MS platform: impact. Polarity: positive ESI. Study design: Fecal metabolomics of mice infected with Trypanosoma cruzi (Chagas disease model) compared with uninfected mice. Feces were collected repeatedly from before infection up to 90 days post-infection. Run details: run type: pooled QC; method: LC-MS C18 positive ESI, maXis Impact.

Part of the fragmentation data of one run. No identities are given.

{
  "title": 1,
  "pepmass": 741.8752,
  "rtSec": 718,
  "m_z": [409.2690, 467.3087, 496.3318, 438.2888, 679.4578, 737.5029, 525.3517, 505.3356, 447.2938, 380.2473],
  "RelativeIntensity": [1.000, 0.961, 0.836, 0.831, 0.717, 0.692, 0.651, 0.609, 0.599, 0.584]
}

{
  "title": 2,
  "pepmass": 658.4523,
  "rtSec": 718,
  "m_z": [656.4377, 656.1931, 655.9338, 656.6877, 655.4467, 453.2999, 226.9526, 438.2957, 496.3413, 460.3043],
  "RelativeIntensity": [1.000, 0.954, 0.875, 0.395, 0.339, 0.320, 0.284, 0.260, 0.256, 0.245]
}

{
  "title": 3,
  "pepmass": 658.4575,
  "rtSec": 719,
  "m_z": [656.1895, 656.4415, 655.9380, 554.3708, 117.0948, 656.6976, 656.9346, 467.3108, 446.2835, 533.3414],
  "RelativeIntensity": [1.000, 0.584, 0.500, 0.343, 0.314, 0.221, 0.221, 0.205, 0.202, 0.201]
}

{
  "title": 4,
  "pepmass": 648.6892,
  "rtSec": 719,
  "m_z": [648.6862, 645.4324, 645.1853, 645.6845, 646.4330, 645.9354, 646.9293, 460.3033, 489.3221, 438.2930],
  "RelativeIntensity": [1.000, 0.369, 0.301, 0.207, 0.191, 0.116, 0.113, 0.083, 0.075, 0.073]
}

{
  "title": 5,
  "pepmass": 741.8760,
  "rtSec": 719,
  "m_z": [438.2880, 467.3095, 496.3313, 409.2668, 737.5017, 447.2944, 679.4593, 505.3357, 525.3510, 117.0952],
  "RelativeIntensity": [1.000, 0.978, 0.850, 0.777, 0.738, 0.708, 0.676, 0.648, 0.630, 0.622]
}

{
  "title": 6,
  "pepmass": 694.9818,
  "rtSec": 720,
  "m_z": [692.7126, 692.9623, 692.4612, 693.2150, 694.9777, 693.4631, 226.9538, 467.3109, 691.9813, 691.7148],
  "RelativeIntensity": [1.000, 0.734, 0.582, 0.456, 0.431, 0.191, 0.150, 0.143, 0.142, 0.135]
}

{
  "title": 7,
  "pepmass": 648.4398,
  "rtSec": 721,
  "m_z": [648.4377, 645.4339, 645.1828, 645.6851, 644.9296, 646.9269, 646.4262, 467.3127, 496.3350, 460.3088],
  "RelativeIntensity": [1.000, 0.409, 0.244, 0.180, 0.168, 0.149, 0.113, 0.076, 0.068, 0.061]
}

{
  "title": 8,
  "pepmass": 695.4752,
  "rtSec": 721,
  "m_z": [692.7111, 692.4656, 692.9644, 695.4742, 693.2149, 693.4614, 496.3305, 681.7023, 226.9528, 467.3096],
  "RelativeIntensity": [1.000, 0.994, 0.931, 0.876, 0.545, 0.322, 0.273, 0.206, 0.205, 0.190]
}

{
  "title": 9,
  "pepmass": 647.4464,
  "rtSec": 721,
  "m_z": [645.1854, 644.9332, 645.4333, 645.6841, 496.3334, 431.2762, 645.9322, 525.3478, 460.3027, 482.3184],
  "RelativeIntensity": [1.000, 0.552, 0.479, 0.450, 0.168, 0.139, 0.135, 0.128, 0.112, 0.110]
}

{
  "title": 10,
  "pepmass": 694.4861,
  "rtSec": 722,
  "m_z": [692.7134, 692.9653, 692.4647, 467.3087, 496.3303, 691.7214, 692.2202, 691.9797, 691.4619, 681.4516],
  "RelativeIntensity": [1.000, 0.790, 0.514, 0.141, 0.140, 0.135, 0.128, 0.123, 0.117, 0.117]
}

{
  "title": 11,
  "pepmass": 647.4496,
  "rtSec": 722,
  "m_z": [645.1804, 645.4378, 644.9386, 645.6862, 460.2999, 447.2931, 525.3538, 467.3190, 554.3712, 389.2525],
  "RelativeIntensity": [1.000, 0.726, 0.661, 0.414, 0.227, 0.221, 0.216, 0.215, 0.211, 0.198]
}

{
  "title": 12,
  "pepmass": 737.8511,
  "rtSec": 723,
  "m_z": [117.0950, 409.2679, 438.2893, 447.2944, 467.3109, 389.2528, 496.3283, 175.1364, 505.3331, 563.3774],
  "RelativeIntensity": [1.000, 0.972, 0.971, 0.958, 0.913, 0.831, 0.788, 0.773, 0.770, 0.724]
}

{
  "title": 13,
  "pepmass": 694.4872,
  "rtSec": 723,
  "m_z": [692.7136, 692.9655, 692.4640, 691.4620, 691.9748, 691.7199, 692.2183, 681.4518, 496.3343, 525.8568],
  "RelativeIntensity": [1.000, 0.905, 0.793, 0.301, 0.273, 0.237, 0.182, 0.168, 0.166, 0.164]
}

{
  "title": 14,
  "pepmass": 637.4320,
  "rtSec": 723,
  "m_z": [637.4332, 634.4298, 634.1771, 226.9535, 633.9265, 634.6781, 158.9660, 634.9243, 525.3556, 409.2676],
  "RelativeIntensity": [1.000, 0.600, 0.592, 0.554, 0.376, 0.280, 0.185, 0.178, 0.125, 0.110]
}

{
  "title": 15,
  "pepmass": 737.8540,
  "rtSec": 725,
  "m_z": [447.2962, 438.2884, 117.0962, 505.3323, 563.3781, 467.3104, 409.2683, 389.2532, 621.4177, 679.4621],
  "RelativeIntensity": [1.000, 0.844, 0.833, 0.755, 0.751, 0.744, 0.603, 0.595, 0.586, 0.583]
}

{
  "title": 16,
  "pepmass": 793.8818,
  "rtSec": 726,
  "m_z": [793.8794, 745.1832, 745.5145, 744.8491, 496.3288, 175.1376, 117.0954, 482.3167, 453.2940, 679.4580],
  "RelativeIntensity": [1.000, 0.125, 0.095, 0.083, 0.068, 0.065, 0.062, 0.061, 0.058, 0.057]
}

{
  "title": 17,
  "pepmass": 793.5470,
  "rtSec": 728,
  "m_z": [793.5500, 745.1816, 511.3349, 117.0954, 467.3123, 744.8406, 540.3583, 175.1368, 525.3531, 496.3315],
  "RelativeIntensity": [1.000, 0.118, 0.092, 0.087, 0.085, 0.083, 0.080, 0.079, 0.077, 0.073]
}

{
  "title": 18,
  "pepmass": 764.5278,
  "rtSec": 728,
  "m_z": [764.5311, 745.1821, 744.8483, 745.5180, 496.3335, 409.2715, 467.3112, 525.3528, 745.8499, 438.2902],
  "RelativeIntensity": [1.000, 0.363, 0.322, 0.217, 0.112, 0.110, 0.100, 0.100, 0.098, 0.089]
}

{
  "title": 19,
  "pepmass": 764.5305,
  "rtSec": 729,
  "m_z": [764.5283, 744.8458, 745.1832, 745.5129, 496.3306, 438.2884, 117.0956, 467.3118, 737.5057, 409.2667],
  "RelativeIntensity": [1.000, 0.275, 0.248, 0.183, 0.135, 0.132, 0.127, 0.120, 0.098, 0.098]
}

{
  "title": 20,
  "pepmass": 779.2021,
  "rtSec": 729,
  "m_z": [779.2032, 117.0948, 438.2919, 518.3423, 737.5004, 547.3643, 431.2833, 525.3507, 489.3225, 175.1362],
  "RelativeIntensity": [1.000, 0.093, 0.092, 0.070, 0.070, 0.065, 0.057, 0.057, 0.056, 0.055]
}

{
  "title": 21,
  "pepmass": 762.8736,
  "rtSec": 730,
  "m_z": [759.8552, 760.1898, 759.5201, 760.5259, 745.1807, 744.8447, 760.8567, 467.3091, 409.2687, 496.3316],
  "RelativeIntensity": [1.000, 0.582, 0.562, 0.298, 0.274, 0.199, 0.184, 0.158, 0.148, 0.124]
}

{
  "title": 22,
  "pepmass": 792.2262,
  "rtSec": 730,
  "m_z": [117.0945, 175.1357, 453.2968, 745.1829, 157.1256, 482.3201, 496.3279, 424.2719, 679.4589, 540.3542],
  "RelativeIntensity": [1.000, 0.977, 0.950, 0.692, 0.628, 0.625, 0.598, 0.587, 0.587, 0.585]
}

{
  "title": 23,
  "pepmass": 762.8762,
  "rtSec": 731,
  "m_z": [759.8578, 759.5197, 760.1926, 745.1799, 760.5234, 744.8439, 438.2902, 447.2928, 745.5150, 760.8610],
  "RelativeIntensity": [1.000, 0.788, 0.647, 0.395, 0.365, 0.310, 0.247, 0.201, 0.184, 0.170]
}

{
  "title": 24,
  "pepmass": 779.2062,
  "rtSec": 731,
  "m_z": [779.2032, 460.3044, 489.3193, 117.0952, 438.2942, 467.3075, 737.5046, 175.1376, 431.2850, 491.3163],
  "RelativeIntensity": [1.000, 0.081, 0.074, 0.073, 0.072, 0.069, 0.068, 0.066, 0.063, 0.057]
}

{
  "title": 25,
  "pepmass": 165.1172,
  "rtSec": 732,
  "m_z": [107.0653, 124.0914, 148.0912, 125.0888, 108.0675, 107.0418],
  "RelativeIntensity": [1.000, 0.591, 0.118, 0.054, 0.043, 0.042]
}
